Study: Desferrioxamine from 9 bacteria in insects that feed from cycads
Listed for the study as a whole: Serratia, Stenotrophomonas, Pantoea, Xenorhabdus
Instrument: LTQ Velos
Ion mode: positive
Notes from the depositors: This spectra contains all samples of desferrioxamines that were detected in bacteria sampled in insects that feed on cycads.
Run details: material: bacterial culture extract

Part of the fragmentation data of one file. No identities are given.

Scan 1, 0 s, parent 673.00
Product m/z,Intensity
419.176,116
447.044,195
460.960,44
500.100,188
516.089,94
544.139,451
562.105,64
574.091,37
629.167,43
645.118,1000
655.147,30

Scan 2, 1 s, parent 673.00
Product m/z,Intensity
419.196,110
447.173,164
500.124,260
516.113,132
543.984,506
562.053,65
574.124,50
628.107,32
629.132,45
645.091,1000
655.056,36

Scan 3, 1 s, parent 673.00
Product m/z,Intensity
419.132,146
447.123,258
461.169,31
500.147,251
516.139,129
544.095,535
562.125,71
574.123,53
645.166,1000
655.163,46

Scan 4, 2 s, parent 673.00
Product m/z,Intensity
419.181,102
447.105,196
461.097,31
500.125,201
516.079,88
544.059,500
562.123,66
574.009,75
628.105,32
629.298,44
645.103,1000
655.114,42

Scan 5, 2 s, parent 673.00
Product m/z,Intensity
419.117,126
447.125,210
461.058,34
500.110,204
516.104,85
544.083,533
562.111,76
574.099,42
629.204,36
645.119,1000
645.771,36
655.211,38

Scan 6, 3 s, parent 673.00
Product m/z,Intensity
419.086,156
447.102,156
500.205,205
516.127,75
544.067,455
562.096,58
645.135,1000

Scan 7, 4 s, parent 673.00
Product m/z,Intensity
419.091,171
447.118,161
461.047,34
500.072,205
516.110,86
544.018,496
562.045,67
574.072,49
629.152,36
645.095,1000
655.099,53

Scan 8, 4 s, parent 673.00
Product m/z,Intensity
419.087,156
447.076,193
500.102,228
516.130,112
544.055,478
562.080,88
574.067,35
628.127,44
645.126,1000
655.102,64

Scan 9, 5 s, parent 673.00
Product m/z,Intensity
419.121,163
447.075,190
500.064,248
516.104,117
532.086,32
544.039,553
560.101,35
562.111,84
574.013,41
628.156,34
629.187,57
645.091,1000
655.134,57

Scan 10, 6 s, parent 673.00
Product m/z,Intensity
419.199,175
447.030,153
500.050,223
516.026,75
544.027,558
562.047,104
574.054,84
576.036,36
629.099,32
645.083,1000
655.094,53

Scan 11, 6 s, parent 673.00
Product m/z,Intensity
419.150,118
447.100,203
461.016,31
500.091,249
516.091,125
544.051,570
562.098,92
574.060,49
629.104,53
645.121,1000
655.111,63

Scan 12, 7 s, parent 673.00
Product m/z,Intensity
419.108,99
447.091,172
461.133,48
500.078,190
516.092,106
544.065,499
562.102,69
574.048,46
629.209,47
645.109,1000
645.857,43
655.093,61

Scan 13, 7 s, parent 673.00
Product m/z,Intensity
419.131,115
447.111,174
461.047,41
500.124,196
516.074,80
544.078,425
562.078,76
574.088,37
629.189,43
645.139,1000
655.088,52

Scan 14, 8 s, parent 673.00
Product m/z,Intensity
419.163,94
447.078,162
500.117,186
516.090,128
544.048,486
562.049,63
574.001,52
629.199,42
645.120,1000
655.141,40

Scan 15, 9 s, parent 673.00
Product m/z,Intensity
419.177,127
447.085,190
460.962,34
500.118,168
516.140,107
544.046,499
544.768,32
562.093,120
574.100,40
629.207,33
645.222,1000

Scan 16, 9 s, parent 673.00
Product m/z,Intensity
419.181,92
447.088,176
461.003,36
500.093,212
516.054,86
544.088,460
562.086,79
574.082,61
628.276,31
629.172,34
645.131,1000
655.148,50

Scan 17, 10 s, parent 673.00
Product m/z,Intensity
419.093,109
447.089,139
500.086,173
516.027,81
544.035,501
562.047,80
574.066,39
629.189,46
645.109,1000
655.106,57

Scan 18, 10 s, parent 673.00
Product m/z,Intensity
419.184,122
447.103,163
500.123,214
516.079,98
544.094,502
562.109,86
574.101,36
629.240,35
645.144,1000
655.239,47

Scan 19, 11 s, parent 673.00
Product m/z,Intensity
419.109,130
447.084,146
461.025,35
500.094,188
516.075,102
544.052,476
562.067,97
574.071,42
629.214,36
645.132,1000
655.097,53

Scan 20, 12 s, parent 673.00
Product m/z,Intensity
419.128,105
447.098,163
461.042,31
500.121,204
516.055,83
544.056,483
562.167,71
574.056,42
628.106,33
645.109,1000
655.096,66

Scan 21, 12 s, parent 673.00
Product m/z,Intensity
419.135,133
447.088,189
500.112,215
516.081,99
544.045,464
544.717,32
562.071,68
574.073,34
629.118,37
645.142,1000
655.097,51

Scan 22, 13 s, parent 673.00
Product m/z,Intensity
419.089,120
447.060,239
461.042,39
500.103,222
516.094,102
544.018,424
562.097,102
629.175,32
645.091,1000
645.705,69
655.105,43

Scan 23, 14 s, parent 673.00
Product m/z,Intensity
419.091,113
447.098,168
460.975,34
500.106,163
516.085,72
544.061,468
562.096,66
629.161,31
645.114,1000
655.191,63

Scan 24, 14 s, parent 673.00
Product m/z,Intensity
419.174,122
447.095,135
461.145,35
500.066,242
516.116,104
544.042,536
562.055,68
574.129,56
629.111,39
645.102,1000
655.119,54

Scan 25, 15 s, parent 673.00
Product m/z,Intensity
419.088,98
447.089,188
461.093,46
500.115,209
516.080,99
544.059,508
562.041,95
574.027,50
576.068,31
629.246,40
645.086,1000
645.731,56
655.152,62

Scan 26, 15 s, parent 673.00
Product m/z,Intensity
419.093,154
447.074,261
461.053,43
500.089,241
516.138,139
544.056,521
544.678,33
560.232,39
562.131,81
573.999,40
576.145,33
629.208,38
645.091,1000
655.082,56

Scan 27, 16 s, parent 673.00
Product m/z,Intensity
419.119,125
447.072,202
500.085,265
516.066,118
544.047,448
562.115,41
574.002,46
645.110,1000
655.177,51

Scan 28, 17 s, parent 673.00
Product m/z,Intensity
419.170,101
447.120,206
461.182,33
500.128,208
516.151,109
544.062,487
562.063,83
574.063,39
576.151,35
628.048,39
629.159,30
645.142,1000

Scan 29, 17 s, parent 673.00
Product m/z,Intensity
419.089,98
447.078,174
461.104,51
500.115,226
516.073,101
544.053,451
562.151,53
629.116,49
645.108,1000
655.141,48

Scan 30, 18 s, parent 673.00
Product m/z,Intensity
419.161,58
447.162,155
500.117,151
516.160,83
544.066,426
562.093,70
574.155,49
645.133,1000
655.233,45
